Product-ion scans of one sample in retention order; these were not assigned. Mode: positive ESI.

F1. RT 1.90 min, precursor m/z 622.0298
```
• 175.0375 — 4;
• 183.9550 — 4;
• 247.9350 — 6;
• 267.9383 — 5;
• 288.9262 — 4;
• 291.9458 — 6;
• 315.9184 — 4;
• 336.1257 — 4;
• 336.9453 — 5;
• 351.9743 — 5;
• 377.0804 — 6;
• 383.0574 — 5;
• 386.9600 — 5;
• 390.9361 — 8;
• 407.0794 — 5;
• 455.0934 — 4;
• 457.9269 — 4;
• 469.0709 — 6;
• 476.0109 — 7;
• 540.0052 — 5;
• 620.0325 — 5;
• 622.0257 — 100
```

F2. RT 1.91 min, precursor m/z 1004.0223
```
• 133.0579 — 9;
• 199.9917 — 7;
• 257.9915 — 6;
• 344.9646 — 8;
• 416.1513 — 6;
• 439.9288 — 8;
• 473.8815 — 6;
• 496.9866 — 6;
• 517.2482 — 6;
• 518.0105 — 7;
• 570.4438 — 6;
• 587.9709 — 8;
• 614.0710 — 7;
• 680.0358 — 7;
• 691.0739 — 9;
• 706.9661 — 9;
• 740.0906 — 10;
• 880.8499 — 9;
• 941.8608 — 6;
• 943.9910 — 100;
• 945.0036 — 37;
• 1001.0952 — 8
```

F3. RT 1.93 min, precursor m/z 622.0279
```
• 118.0671 — 4;
• 169.0219 — 5;
• 176.0432 — 6;
• 181.0603 — 4;
• 197.0721 — 4;
• 246.0039 — 4;
• 265.9234 — 5;
• 270.9461 — 5;
• 347.9664 — 4;
• 373.9714 — 4;
• 396.1496 — 5;
• 413.9758 — 6;
• 431.1682 — 5;
• 438.0189 — 4;
• 450.0084 — 4;
• 460.0709 — 6;
• 477.9794 — 11;
• 505.9884 — 4;
• 540.0197 — 5;
• 553.8623 — 8;
• 602.0305 — 4;
• 622.0255 — 100
```

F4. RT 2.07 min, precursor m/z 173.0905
```
• 84.0816 — 59;
• 84.9600 — 24;
• 85.0831 — 15;
• 112.0820 — 8;
• 115.0248 — 9;
• 127.0749 — 9;
• 130.0614 — 11;
• 130.0858 — 100;
• 131.0901 — 20;
• 143.9954 — 9;
• 146.0322 — 8;
• 146.0818 — 15;
• 147.8249 — 8;
• 149.9395 — 11;
• 150.0172 — 26;
• 154.9394 — 10;
• 155.0816 — 34;
• 161.9924 — 11;
• 173.0918 — 35
```

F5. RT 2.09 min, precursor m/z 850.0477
```
• 257.9885 — 8;
• 266.1111 — 5;
• 276.9633 — 5;
• 277.9585 — 5;
• 294.1123 — 5;
• 297.9283 — 5;
• 319.9284 — 7;
• 344.0663 — 5;
• 346.0641 — 6;
• 348.9764 — 5;
• 485.5091 — 5;
• 536.0251 — 6;
• 564.3884 — 6;
• 628.9941 — 5;
• 635.8790 — 5;
• 675.9875 — 8;
• 685.9634 — 10;
• 808.0002 — 100;
• 809.0045 — 16;
• 811.0611 — 6;
• 832.9899 — 5;
• 850.0500 — 58
```

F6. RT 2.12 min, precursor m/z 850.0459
```
• 228.9188 — 6;
• 245.9345 — 3;
• 257.9838 — 3;
• 278.0223 — 3;
• 319.1233 — 4;
• 388.9870 — 3;
• 471.9768 — 3;
• 563.9774 — 4;
• 564.6998 — 3;
• 564.9880 — 3;
• 613.5504 — 5;
• 655.9741 — 4;
• 675.9957 — 5;
• 729.9769 — 3;
• 740.7504 — 3;
• 772.0648 — 5;
• 807.9987 — 100;
• 808.3467 — 3;
• 809.0032 — 10;
• 809.9609 — 3;
• 810.0146 — 4;
• 850.0461 — 48
```

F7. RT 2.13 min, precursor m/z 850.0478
```
• 134.0651 — 5;
• 173.9957 — 5;
• 195.0731 — 5;
• 211.0539 — 5;
• 227.0938 — 5;
• 242.9361 — 5;
• 246.9188 — 7;
• 257.9830 — 8;
• 267.0093 — 5;
• 320.9301 — 6;
• 451.9485 — 8;
• 471.9566 — 6;
• 523.9468 — 6;
• 560.4538 — 5;
• 563.9482 — 7;
• 591.0375 — 6;
• 600.3096 — 6;
• 655.9675 — 10;
• 675.9693 — 13;
• 808.0061 — 100;
• 809.0019 — 16;
• 850.0394 — 29
```

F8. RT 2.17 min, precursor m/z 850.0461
```
• 185.9565 — 4;
• 257.9849 — 6;
• 297.9393 — 5;
• 299.9342 — 7;
• 321.9834 — 4;
• 388.9898 — 4;
• 397.9853 — 4;
• 431.9516 — 5;
• 451.9494 — 11;
• 452.9251 — 4;
• 463.1227 — 4;
• 655.9669 — 9;
• 675.9872 — 14;
• 676.6314 — 6;
• 677.9600 — 5;
• 693.9417 — 5;
• 787.0062 — 5;
• 808.0029 — 100;
• 808.9503 — 7;
• 809.0060 — 13;
• 846.2606 — 5;
• 850.0523 — 39
```

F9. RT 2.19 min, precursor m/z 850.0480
```
• 175.0352 — 5;
• 257.9722 — 6;
• 273.0827 — 5;
• 274.9677 — 5;
• 315.9333 — 6;
• 319.1210 — 6;
• 365.0526 — 6;
• 367.7433 — 5;
• 401.9604 — 6;
• 460.0117 — 6;
• 518.0890 — 5;
• 528.0029 — 5;
• 560.2778 — 6;
• 566.1016 — 5;
• 594.0183 — 5;
• 626.6331 — 5;
• 676.9855 — 10;
• 678.7251 — 5;
• 717.5282 — 5;
• 808.0031 — 100;
• 809.0084 — 23;
• 850.0463 — 29
```

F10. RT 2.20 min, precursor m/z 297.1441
```
• 84.0471 — 1;
• 126.0564 — 6;
• 126.0833 — 3;
• 130.0784 — 1;
• 132.0484 — 2;
• 134.0998 — 1;
• 164.0718 — 3;
• 175.0310 — 1;
• 176.0372 — 2;
• 184.0315 — 1;
• 192.1014 — 8;
• 193.1156 — 3;
• 194.1178 — 6;
• 210.1097 — 2;
• 213.1064 — 1;
• 247.0661 — 3;
• 248.3094 — 2;
• 251.0495 — 1;
• 255.1341 — 11;
• 279.2358 — 2;
• 290.0594 — 1;
• 297.1461 — 100
```

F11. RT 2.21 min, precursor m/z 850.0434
```
• 288.0077 — 5;
• 291.2059 — 5;
• 317.9444 — 5;
• 319.9406 — 6;
• 327.3770 — 5;
• 385.1233 — 6;
• 416.1111 — 6;
• 451.9574 — 8;
• 461.9919 — 7;
• 523.9449 — 7;
• 563.9568 — 13;
• 635.9775 — 6;
• 655.9800 — 7;
• 672.0545 — 7;
• 675.9772 — 11;
• 693.9919 — 7;
• 726.9541 — 5;
• 807.9287 — 10;
• 808.0067 — 100;
• 809.0041 — 37;
• 824.5833 — 5;
• 850.0504 — 30
```

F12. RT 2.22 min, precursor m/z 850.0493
```
• 195.0718 — 5;
• 204.9671 — 6;
• 236.9545 — 5;
• 257.9798 — 9;
• 267.9937 — 5;
• 287.9837 — 5;
• 307.9820 — 6;
• 309.1509 — 5;
• 351.2552 — 5;
• 360.9450 — 5;
• 417.1721 — 6;
• 563.9613 — 6;
• 596.1160 — 5;
• 655.9706 — 6;
• 675.9879 — 18;
• 676.9831 — 5;
• 695.9880 — 6;
• 696.9874 — 7;
• 807.9008 — 8;
• 808.0002 — 100;
• 808.9931 — 21;
• 850.0555 — 40
```

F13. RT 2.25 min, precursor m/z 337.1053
```
• 120.0780 — 19;
• 130.0642 — 9;
• 146.0643 — 9;
• 162.0566 — 100;
• 180.9535 — 10;
• 186.0211 — 9;
• 189.0880 — 11;
• 190.0766 — 10;
• 198.0253 — 9;
• 205.0358 — 9;
• 219.0558 — 12;
• 235.9852 — 10;
• 262.0792 — 9;
• 276.9629 — 12;
• 278.0569 — 10;
• 292.9962 — 10;
• 293.0470 — 11;
• 296.0428 — 10;
• 302.2368 — 11;
• 317.0230 — 11;
• 335.1184 — 11;
• 337.1043 — 20
```

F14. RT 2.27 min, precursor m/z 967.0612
```
• 123.0537 — 6;
• 257.9786 — 15;
• 276.1473 — 6;
• 339.9365 — 11;
• 340.9464 — 7;
• 369.9550 — 6;
• 409.0183 — 8;
• 434.8062 — 6;
• 523.8896 — 6;
• 530.9000 — 8;
• 568.0714 — 7;
• 678.9739 — 8;
• 748.9384 — 6;
• 789.9951 — 26;
• 791.9029 — 7;
• 796.8397 — 6;
• 904.0145 — 10;
• 921.9160 — 12;
• 922.0097 — 100;
• 922.1377 — 7;
• 923.0067 — 20;
• 962.8286 — 7
```

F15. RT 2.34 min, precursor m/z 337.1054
```
• 128.0481 — 9;
• 133.9857 — 6;
• 143.9747 — 9;
• 145.1040 — 10;
• 162.0552 — 100;
• 166.0873 — 18;
• 177.0212 — 11;
• 189.0880 — 8;
• 194.1161 — 6;
• 215.0314 — 6;
• 221.0770 — 6;
• 223.1318 — 9;
• 224.9924 — 7;
• 240.9245 — 7;
• 261.0708 — 8;
• 305.9937 — 7;
• 306.9686 — 7;
• 308.8884 — 9;
• 311.8626 — 10;
• 314.9810 — 8;
• 322.9590 — 7;
• 337.1013 — 76
```

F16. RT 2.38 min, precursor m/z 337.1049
```
• 95.0856 — 8;
• 135.0423 — 11;
• 154.0002 — 9;
• 162.0544 — 100;
• 166.0025 — 9;
• 167.0931 — 11;
• 177.1057 — 10;
• 180.0713 — 9;
• 188.0477 — 9;
• 197.0720 — 8;
• 204.0637 — 9;
• 229.0996 — 9;
• 235.9108 — 12;
• 237.1082 — 10;
• 257.0901 — 10;
• 261.0654 — 8;
• 291.1719 — 8;
• 314.0221 — 10;
• 315.9882 — 12;
• 329.0823 — 8;
• 335.1267 — 12;
• 337.1062 — 49
```

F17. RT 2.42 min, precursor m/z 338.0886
```
• 102.0942 — 10;
• 145.0500 — 11;
• 162.0538 — 100;
• 166.0898 — 7;
• 173.0548 — 12;
• 182.0817 — 9;
• 186.9703 — 7;
• 189.0887 — 8;
• 217.0149 — 7;
• 234.0679 — 9;
• 249.1283 — 7;
• 250.0494 — 8;
• 250.1610 — 9;
• 275.1228 — 8;
• 276.9503 — 8;
• 279.0863 — 8;
• 279.9655 — 9;
• 292.1023 — 8;
• 296.8855 — 10;
• 314.0057 — 9;
• 314.8501 — 8;
• 336.1706 — 7
```

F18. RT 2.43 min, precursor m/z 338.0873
```
• 162.0188 — 25;
• 162.0553 — 100;
• 163.0575 — 11;
• 166.0793 — 15;
• 177.0140 — 9;
• 190.0869 — 13;
• 196.0286 — 9;
• 204.0533 — 7;
• 214.9296 — 13;
• 217.9999 — 10;
• 223.1017 — 8;
• 249.1218 — 8;
• 251.1359 — 7;
• 252.0848 — 8;
• 261.1320 — 13;
• 262.9131 — 10;
• 274.1199 — 8;
• 276.9673 — 10;
• 283.0854 — 7;
• 284.0642 — 10;
• 319.2797 — 12;
• 336.1905 — 7
```

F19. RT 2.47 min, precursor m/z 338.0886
```
• 138.9217 — 6;
• 151.0973 — 5;
• 162.0562 — 100;
• 163.0553 — 15;
• 166.0829 — 6;
• 177.1024 — 11;
• 187.1122 — 4;
• 204.0586 — 5;
• 209.0901 — 5;
• 215.0725 — 5;
• 218.0709 — 4;
• 235.1049 — 5;
• 237.1680 — 6;
• 245.3084 — 4;
• 259.0638 — 7;
• 273.9662 — 6;
• 275.1260 — 5;
• 277.2161 — 9;
• 301.9766 — 4;
• 306.0009 — 7;
• 306.9616 — 5;
• 336.2099 — 5
```

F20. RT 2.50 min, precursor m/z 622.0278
```
• 147.0365 — 9;
• 162.0556 — 8;
• 211.9238 — 8;
• 225.9678 — 6;
• 232.9022 — 7;
• 246.9207 — 17;
• 247.9254 — 7;
• 247.9943 — 7;
• 248.9866 — 8;
• 261.0330 — 6;
• 274.8998 — 7;
• 287.9398 — 10;
• 289.9514 — 6;
• 309.9929 — 6;
• 390.0158 — 7;
• 414.9565 — 9;
• 423.9453 — 11;
• 453.0542 — 6;
• 606.0571 — 8;
• 613.5322 — 7;
• 619.0587 — 8;
• 622.0291 — 100
```

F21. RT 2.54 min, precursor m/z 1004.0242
```
• 83.0220 — 9;
• 161.1073 — 2;
• 204.0628 — 2;
• 211.0653 — 3;
• 363.1664 — 2;
• 422.9803 — 3;
• 650.0582 — 2;
• 719.5023 — 4;
• 723.0644 — 3;
• 773.5406 — 2;
• 836.4415 — 3;
• 908.9778 — 3;
• 914.1688 — 2;
• 914.8411 — 2;
• 943.7375 — 2;
• 943.8195 — 4;
• 943.8984 — 12;
• 943.9957 — 100;
• 944.2437 — 2;
• 944.9895 — 26;
• 945.8574 — 3;
• 946.0796 — 2
```

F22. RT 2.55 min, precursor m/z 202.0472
```
• 85.0642 — 6;
• 116.9741 — 8;
• 126.9568 — 6;
• 134.9858 — 8;
• 140.9792 — 4;
• 150.9769 — 6;
• 157.9755 — 7;
• 160.9587 — 11;
• 168.0226 — 10;
• 171.0436 — 7;
• 174.0456 — 11;
• 177.9688 — 7;
• 178.9742 — 18;
• 185.0467 — 7;
• 185.0805 — 5;
• 190.0728 — 6;
• 202.0483 — 100
```

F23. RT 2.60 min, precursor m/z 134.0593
```
• 133.9857 — 7;
• 134.0597 — 100
```

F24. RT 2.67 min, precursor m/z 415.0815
```
• 150.9836 — 9;
• 160.9889 — 10;
• 162.0516 — 10;
• 169.0005 — 11;
• 192.9769 — 9;
• 202.0473 — 15;
• 208.0095 — 31;
• 226.0136 — 18;
• 228.0497 — 24;
• 236.0241 — 16;
• 238.1233 — 10;
• 254.0460 — 13;
• 268.0543 — 11;
• 287.0558 — 9;
• 325.0224 — 10;
• 325.0628 — 100;
• 326.0767 — 10;
• 341.0702 — 9;
• 343.0734 — 23;
• 397.0821 — 9;
• 413.0485 — 18;
• 415.0797 — 28
```

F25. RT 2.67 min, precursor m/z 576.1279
```
• 105.0316 — 8;
• 174.0205 — 8;
• 180.0585 — 5;
• 192.0358 — 14;
• 193.0356 — 6;
• 210.0450 — 21;
• 218.0179 — 10;
• 228.0571 — 13;
• 236.0254 — 15;
• 254.0322 — 20;
• 255.0361 — 5;
• 272.0443 — 13;
• 327.0930 — 6;
• 345.1006 — 5;
• 352.0683 — 5;
• 371.0888 — 6;
• 397.0731 — 29;
• 398.0683 — 6;
• 414.9008 — 5;
• 415.0836 — 100;
• 416.0764 — 16;
• 438.0271 — 6
```

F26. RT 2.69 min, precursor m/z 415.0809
```
• 118.0670 — 9;
• 130.0921 — 8;
• 150.9798 — 11;
• 192.0306 — 13;
• 208.0068 — 21;
• 210.0456 — 18;
• 211.0553 — 8;
• 228.0182 — 10;
• 228.0548 — 23;
• 239.9965 — 7;
• 254.0373 — 15;
• 268.0390 — 9;
• 276.0267 — 8;
• 286.0601 — 9;
• 325.0644 — 100;
• 326.0652 — 22;
• 343.0736 — 27;
• 369.0582 — 14;
• 387.0514 — 9;
• 396.0427 — 9;
• 413.0514 — 24;
• 415.0834 — 46
```

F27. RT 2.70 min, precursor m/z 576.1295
```
• 105.0295 — 5;
• 174.0262 — 6;
• 180.0673 — 6;
• 192.0328 — 15;
• 210.0465 — 28;
• 217.0510 — 4;
• 218.0107 — 8;
• 219.0574 — 4;
• 228.0571 — 28;
• 236.0257 — 14;
• 254.0355 — 39;
• 255.0387 — 4;
• 272.0440 — 14;
• 327.1008 — 7;
• 345.1107 — 11;
• 346.1165 — 3;
• 371.0940 — 4;
• 397.0718 — 19;
• 398.0823 — 10;
• 415.0788 — 100;
• 416.0883 — 19;
• 417.0783 — 5
```

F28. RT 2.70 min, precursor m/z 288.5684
```
• 105.0342 — 100;
• 107.0719 — 21;
• 113.0622 — 14;
• 127.0328 — 12;
• 144.9905 — 13;
• 162.0531 — 18;
• 174.0224 — 16;
• 180.0308 — 13;
• 180.0660 — 77;
• 181.0646 — 13;
• 192.0321 — 19;
• 199.1415 — 10;
• 210.0422 — 95;
• 215.0262 — 11;
• 228.0562 — 69;
• 229.0266 — 13;
• 229.0570 — 17;
• 233.0369 — 10;
• 233.0686 — 11;
• 250.9797 — 11;
• 254.0309 — 30;
• 272.0434 — 19
```

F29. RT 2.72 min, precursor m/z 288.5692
```
• 95.0495 — 9;
• 105.0329 — 100;
• 106.0385 — 21;
• 107.9045 — 8;
• 111.1206 — 11;
• 174.0240 — 13;
• 174.0902 — 8;
• 180.0665 — 60;
• 181.0678 — 9;
• 183.0329 — 9;
• 192.0317 — 30;
• 209.0897 — 8;
• 210.0452 — 80;
• 227.2010 — 10;
• 228.0573 — 31;
• 229.0872 — 9;
• 230.0590 — 11;
• 242.0142 — 30;
• 246.0661 — 16;
• 254.0336 — 37;
• 270.0105 — 18;
• 272.0447 — 18
```

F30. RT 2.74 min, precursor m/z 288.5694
```
• 102.0805 — 7;
• 105.0333 — 100;
• 106.0388 — 7;
• 113.9889 — 8;
• 159.0983 — 7;
• 162.0585 — 16;
• 174.0115 — 6;
• 175.0452 — 8;
• 180.0637 — 61;
• 192.0339 — 18;
• 210.0429 — 28;
• 211.0506 — 10;
• 228.0556 — 64;
• 229.0593 — 8;
• 242.0168 — 9;
• 254.0276 — 9;
• 255.0511 — 7;
• 257.0171 — 8;
• 266.0524 — 8;
• 267.0163 — 13;
• 269.1485 — 10;
• 272.0436 — 27
```

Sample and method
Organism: Mus musculus
MS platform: Bruker impact HD (Q-TOF)
Preparation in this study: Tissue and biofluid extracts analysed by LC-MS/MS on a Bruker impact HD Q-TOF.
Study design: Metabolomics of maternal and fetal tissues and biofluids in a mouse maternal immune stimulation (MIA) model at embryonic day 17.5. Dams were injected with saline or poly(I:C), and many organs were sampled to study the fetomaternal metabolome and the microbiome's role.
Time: embryonic day 17.5
Treatment: poly(I:C) (maternal immune stimulation)
Material: urine
Title: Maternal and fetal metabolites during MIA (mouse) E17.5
